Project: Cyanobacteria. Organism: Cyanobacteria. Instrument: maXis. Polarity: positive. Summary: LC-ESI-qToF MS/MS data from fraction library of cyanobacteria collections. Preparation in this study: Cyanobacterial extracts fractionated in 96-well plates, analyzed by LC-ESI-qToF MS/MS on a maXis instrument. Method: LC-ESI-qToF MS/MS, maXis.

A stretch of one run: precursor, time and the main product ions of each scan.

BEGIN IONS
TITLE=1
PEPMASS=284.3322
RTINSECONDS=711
284.331 999
207.871 39
253.926 36
149.140 35
109.102 31
206.785 29
217.079 28
268.069 26
173.088 25
215.204 25
240.229 25
243.133 25
END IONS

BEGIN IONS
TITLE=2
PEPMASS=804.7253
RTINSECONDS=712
804.717 999
226.949 332
158.962 168
430.914 141
362.923 116
802.884 76
146.114 75
770.859 70
566.890 67
422.880 61
549.248 60
306.201 54
660.414 53
342.291 51
END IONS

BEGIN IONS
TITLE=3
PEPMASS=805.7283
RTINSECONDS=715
805.725 999
226.950 512
803.550 321
362.924 242
430.914 230
803.215 219
158.961 194
803.889 194
802.882 192
566.886 154
498.904 117
431.919 114
702.849 92
634.863 89
END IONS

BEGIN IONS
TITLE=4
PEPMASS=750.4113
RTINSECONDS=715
709.382 999
710.383 563
711.378 401
712.384 211
693.342 78
750.408 72
226.952 71
362.927 48
748.861 37
713.382 36
696.349 34
230.953 31
746.838 31
323.015 30
END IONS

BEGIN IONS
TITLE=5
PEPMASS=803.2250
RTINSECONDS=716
226.952 999
430.917 446
362.931 312
498.897 275
803.216 273
566.886 212
702.870 207
636.886 173
146.120 170
215.142 150
273.183 142
755.521 136
548.858 131
264.263 129
END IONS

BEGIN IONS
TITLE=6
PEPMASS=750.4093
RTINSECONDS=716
709.381 999
711.381 431
710.384 410
712.385 163
226.949 59
713.390 39
750.410 36
362.922 22
747.847 21
END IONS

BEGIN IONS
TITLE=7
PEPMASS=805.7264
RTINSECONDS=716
805.726 999
226.951 398
803.229 264
430.913 214
803.551 162
702.857 155
158.964 150
146.117 143
362.928 136
802.893 122
803.887 121
566.886 114
498.904 93
497.309 91
END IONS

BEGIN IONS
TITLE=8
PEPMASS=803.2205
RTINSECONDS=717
226.950 999
362.925 606
430.912 352
264.267 217
566.896 198
158.967 179
702.868 176
530.850 160
728.851 157
801.530 154
378.900 144
498.903 144
593.923 144
517.338 138
END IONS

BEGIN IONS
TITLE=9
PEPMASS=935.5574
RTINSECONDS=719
935.550 999
226.949 203
535.262 156
579.257 156
534.257 122
503.240 109
504.249 107
552.246 72
580.262 68
638.269 68
362.927 62
477.256 57
493.255 56
430.909 54
END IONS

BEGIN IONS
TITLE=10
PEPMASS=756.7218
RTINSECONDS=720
712.380 999
711.377 467
713.383 340
264.269 98
714.385 85
738.715 63
226.947 55
696.344 47
753.399 47
282.272 43
508.178 39
710.377 34
655.320 33
713.243 30
END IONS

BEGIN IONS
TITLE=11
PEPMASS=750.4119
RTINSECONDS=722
709.384 999
711.383 514
710.385 399
712.385 209
713.386 31
693.351 30
750.409 29
END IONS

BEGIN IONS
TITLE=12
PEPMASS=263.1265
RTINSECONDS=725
263.125 999
261.131 433
188.885 91
261.022 84
180.979 72
243.046 67
179.086 64
216.171 61
167.105 60
247.168 52
END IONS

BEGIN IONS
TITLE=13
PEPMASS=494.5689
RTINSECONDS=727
494.566 999
226.951 75
158.964 66
492.547 60
362.931 31
488.976 29
156.914 24
287.224 21
382.296 21
362.824 19
407.861 18
242.282 16
243.283 16
291.891 16
END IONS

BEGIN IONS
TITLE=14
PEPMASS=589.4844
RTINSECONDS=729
587.789 999
587.823 956
587.719 717
386.074 632
587.662 623
329.401 512
431.120 487
326.215 453
522.147 453
457.490 444
388.068 418
555.630 418
227.056 393
318.066 384
END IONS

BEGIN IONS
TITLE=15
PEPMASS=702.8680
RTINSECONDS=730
227.060 999
431.123 800
363.100 443
159.041 347
499.145 282
567.156 261
433.136 97
229.059 95
432.127 87
569.683 79
295.086 78
132.059 67
289.252 67
300.078 66
END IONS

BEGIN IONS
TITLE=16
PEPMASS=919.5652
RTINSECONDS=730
506.515 999
227.062 941
563.536 761
503.483 754
431.117 677
519.529 677
605.555 664
901.991 664
562.528 644
564.539 638
591.558 638
589.758 625
477.495 612
918.013 599
END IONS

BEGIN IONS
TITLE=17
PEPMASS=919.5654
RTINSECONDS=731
563.535 999
622.576 510
507.517 476
491.480 460
604.559 447
227.059 437
477.490 364
578.568 364
506.515 339
902.999 337
505.500 318
518.481 300
535.486 277
579.575 235
END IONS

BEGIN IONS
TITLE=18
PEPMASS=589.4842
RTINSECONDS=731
587.829 999
587.685 920
227.061 815
587.786 749
250.040 644
376.442 618
159.040 605
207.194 592
219.204 592
330.403 579
454.090 539
499.130 513
540.683 486
570.767 486
END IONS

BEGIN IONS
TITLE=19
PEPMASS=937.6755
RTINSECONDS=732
159.042 999
227.059 980
585.531 906
635.188 881
936.005 844
499.447 800
643.557 751
924.969 707
923.961 701
571.497 602
363.106 565
644.565 546
514.484 447
534.516 440
END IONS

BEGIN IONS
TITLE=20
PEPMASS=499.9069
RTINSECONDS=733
227.061 999
159.040 274
363.103 257
496.810 118
295.079 81
431.120 68
497.668 57
227.117 54
387.046 50
497.816 45
297.082 43
349.384 43
497.071 43
253.002 42
END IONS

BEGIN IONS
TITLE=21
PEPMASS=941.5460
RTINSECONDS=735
227.060 999
923.970 561
703.198 543
494.807 534
558.490 522
499.498 513
431.123 510
585.528 492
499.447 456
499.145 438
626.558 438
550.503 395
527.490 386
674.588 341
END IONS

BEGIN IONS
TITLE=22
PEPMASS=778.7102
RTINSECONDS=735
227.057 999
323.374 566
641.879 555
301.328 544
775.411 544
508.845 500
307.039 489
383.470 489
775.254 489
363.098 477
379.089 477
370.395 466
435.446 455
217.026 444
END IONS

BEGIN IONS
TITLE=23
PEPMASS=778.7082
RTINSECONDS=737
227.058 999
765.087 650
363.107 577
494.805 439
777.005 350
375.146 333
495.797 322
651.168 316
717.320 316
776.252 316
744.357 311
766.112 311
777.047 311
708.830 289
END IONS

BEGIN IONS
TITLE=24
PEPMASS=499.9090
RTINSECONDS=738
227.060 999
159.040 209
363.102 132
496.813 120
431.124 106
295.079 90
228.063 78
497.812 69
452.712 50
244.064 46
364.108 46
158.804 45
252.998 45
305.353 40
END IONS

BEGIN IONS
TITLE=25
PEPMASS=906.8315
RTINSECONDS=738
227.061 999
771.220 571
635.183 532
363.102 421
703.199 316
567.164 235
905.003 173
159.044 172
431.121 153
557.482 139
903.994 122
228.064 110
839.235 108
704.208 106
END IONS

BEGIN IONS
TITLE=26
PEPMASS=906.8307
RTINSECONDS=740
227.061 999
635.180 532
771.225 453
363.102 408
567.161 372
703.201 274
431.120 218
904.992 211
499.144 181
903.993 142
704.202 136
159.039 126
839.249 125
295.081 91
END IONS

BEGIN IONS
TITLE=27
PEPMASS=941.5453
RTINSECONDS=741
227.061 999
558.489 754
643.561 645
363.101 458
567.161 412
557.479 385
644.573 385
431.119 373
499.141 364
571.502 315
568.154 308
939.037 302
586.534 299
514.479 284
END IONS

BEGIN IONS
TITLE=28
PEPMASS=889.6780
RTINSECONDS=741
227.060 999
431.112 959
181.133 911
610.540 791
291.330 775
437.471 735
253.193 664
195.155 584
657.814 536
561.649 528
887.214 528
377.449 520
549.631 503
611.545 503
END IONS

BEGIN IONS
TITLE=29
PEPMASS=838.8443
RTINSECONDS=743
227.061 999
567.159 287
363.097 228
499.137 213
703.206 213
159.041 156
431.119 138
295.082 102
293.354 84
771.225 77
635.182 74
291.327 61
704.206 58
160.044 54
END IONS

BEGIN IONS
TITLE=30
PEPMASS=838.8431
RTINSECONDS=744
227.061 999
567.161 323
703.205 299
363.099 288
159.041 229
431.124 215
635.186 197
705.219 177
568.162 128
771.234 120
229.064 94
291.335 92
499.142 90
228.061 78
END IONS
